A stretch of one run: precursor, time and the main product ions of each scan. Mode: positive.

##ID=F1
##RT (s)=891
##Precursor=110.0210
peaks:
77.999 : 1400
87.005 : 10000
95.012 : 403
96.010 : 5684
97.010 : 668
98.016 : 524
99.014 : 3701
105.016 : 746

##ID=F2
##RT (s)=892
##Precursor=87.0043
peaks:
74.937 : 930
77.006 : 1078
77.996 : 892
84.017 : 10000
87.002 : 3904

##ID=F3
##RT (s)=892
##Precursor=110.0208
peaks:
77.998 : 991
86.006 : 659
87.004 : 10000
95.012 : 473
96.010 : 7139
98.014 : 536
99.014 : 2717
105.014 : 439

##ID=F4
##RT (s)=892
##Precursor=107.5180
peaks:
74.973 : 799
75.010 : 1141
77.004 : 1187
84.016 : 2238
86.008 : 3516
86.975 : 913
87.004 : 1484
87.920 : 594
93.018 : 10000
95.011 : 3357
95.930 : 776
96.016 : 525
96.024 : 822
98.024 : 981
102.028 : 891

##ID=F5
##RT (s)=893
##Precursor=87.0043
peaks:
75.008 : 8212
80.012 : 4423
84.017 : 10000
84.959 : 2212
87.004 : 5476

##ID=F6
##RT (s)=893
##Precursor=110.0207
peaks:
77.999 : 794
86.006 : 447
87.004 : 10000
96.009 : 6592
98.014 : 646
99.013 : 4080
99.948 : 406
105.016 : 838

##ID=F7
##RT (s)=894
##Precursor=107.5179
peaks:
75.009 : 746
77.001 : 1136
82.975 : 519
84.015 : 1039
85.007 : 454
86.007 : 3083
87.001 : 746
87.025 : 974
93.020 : 10000
95.011 : 2305
97.953 : 1104
97.968 : 779
98.954 : 1071
105.030 : 3052

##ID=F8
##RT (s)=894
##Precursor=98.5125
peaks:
77.999 : 1232
87.004 : 10000
96.010 : 6543
97.012 : 609

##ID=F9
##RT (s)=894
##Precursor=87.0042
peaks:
75.011 : 2314
77.001 : 3519
82.980 : 2500
84.015 : 10000
85.008 : 3055
87.003 : 2869

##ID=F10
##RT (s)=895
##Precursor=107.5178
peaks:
75.008 : 1730
84.014 : 5190
86.008 : 4631
88.952 : 483
93.020 : 10000
94.981 : 764
95.013 : 3308
95.087 : 458
96.011 : 687
99.013 : 687
102.026 : 2290
105.032 : 789

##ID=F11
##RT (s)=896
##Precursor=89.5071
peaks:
78.000 : 509
86.008 : 532
87.004 : 10000

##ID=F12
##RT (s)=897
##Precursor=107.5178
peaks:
75.008 : 1105
84.015 : 3701
85.007 : 1133
86.007 : 3618
86.030 : 497
87.007 : 1492
93.021 : 10000
94.026 : 801
95.012 : 1934
100.023 : 690
102.026 : 967
105.032 : 1271

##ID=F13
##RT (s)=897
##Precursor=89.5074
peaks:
79.015 : 548
86.006 : 510
87.005 : 10000

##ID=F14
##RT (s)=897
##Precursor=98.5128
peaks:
77.999 : 1488
86.007 : 528
87.005 : 10000
90.947 : 508
95.012 : 895
96.010 : 3401
97.010 : 691

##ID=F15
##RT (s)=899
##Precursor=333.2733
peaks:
111.954 : 4712
180.997 : 4712
188.900 : 3678
188.983 : 3678
195.079 : 3678
201.987 : 3446
211.946 : 4251
219.895 : 4598
248.182 : 3793
266.932 : 5400
281.927 : 3563
283.098 : 4022
289.103 : 3563
302.166 : 5975
310.909 : 6205
328.936 : 4366
331.217 : 5285
331.266 : 10000

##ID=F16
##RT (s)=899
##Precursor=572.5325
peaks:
131.004 : 967
149.006 : 1027
318.018 : 1057
382.118 : 1268
388.435 : 1057
390.854 : 967
397.882 : 997
413.766 : 997
431.153 : 967
526.507 : 10000
527.010 : 3052
527.516 : 1118
534.046 : 1510
537.181 : 1027
543.258 : 1631
543.499 : 1208
544.994 : 1238
572.526 : 1238

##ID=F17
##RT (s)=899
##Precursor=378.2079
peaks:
107.087 : 894
108.918 : 1124
149.010 : 1182
191.185 : 951
202.144 : 922
205.988 : 1815
221.155 : 1556
254.092 : 922
281.190 : 1210
335.085 : 980
335.165 : 3660
337.177 : 2622
340.229 : 1326
353.183 : 2651
355.196 : 10000
356.206 : 1239
357.236 : 1355
366.386 : 1182

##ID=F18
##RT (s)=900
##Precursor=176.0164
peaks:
79.054 : 797
84.961 : 1416
92.061 : 974
111.986 : 737
128.953 : 1180
131.003 : 10000
132.961 : 1091
133.929 : 856
136.997 : 885
139.955 : 767
146.029 : 974
146.965 : 1062
147.950 : 737
148.060 : 1033
149.013 : 8555
150.021 : 974
151.988 : 885
167.025 : 3069

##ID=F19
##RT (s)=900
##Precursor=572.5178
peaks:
116.971 : 817
131.004 : 3291
167.024 : 990
260.007 : 1114
301.954 : 817
317.160 : 842
340.221 : 767
405.371 : 891
498.452 : 891
526.405 : 842
526.512 : 10000
527.011 : 2798
528.196 : 842
531.543 : 1015
535.515 : 1163
538.789 : 842
539.511 : 2302
544.972 : 767

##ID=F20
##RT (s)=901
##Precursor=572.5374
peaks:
131.008 : 795
149.014 : 1000
192.994 : 872
210.925 : 1000
220.156 : 948
289.097 : 718
337.280 : 769
349.175 : 718
358.036 : 692
401.440 : 718
476.506 : 743
486.254 : 1077
526.508 : 10000
527.008 : 1615
527.520 : 1743
542.290 : 846
543.493 : 897
556.011 : 795

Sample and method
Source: Mus musculus
Mass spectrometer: maXis
Preparation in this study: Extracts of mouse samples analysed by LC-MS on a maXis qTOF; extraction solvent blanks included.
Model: MUP-uPA
Genotype: Cd8a knockout
Data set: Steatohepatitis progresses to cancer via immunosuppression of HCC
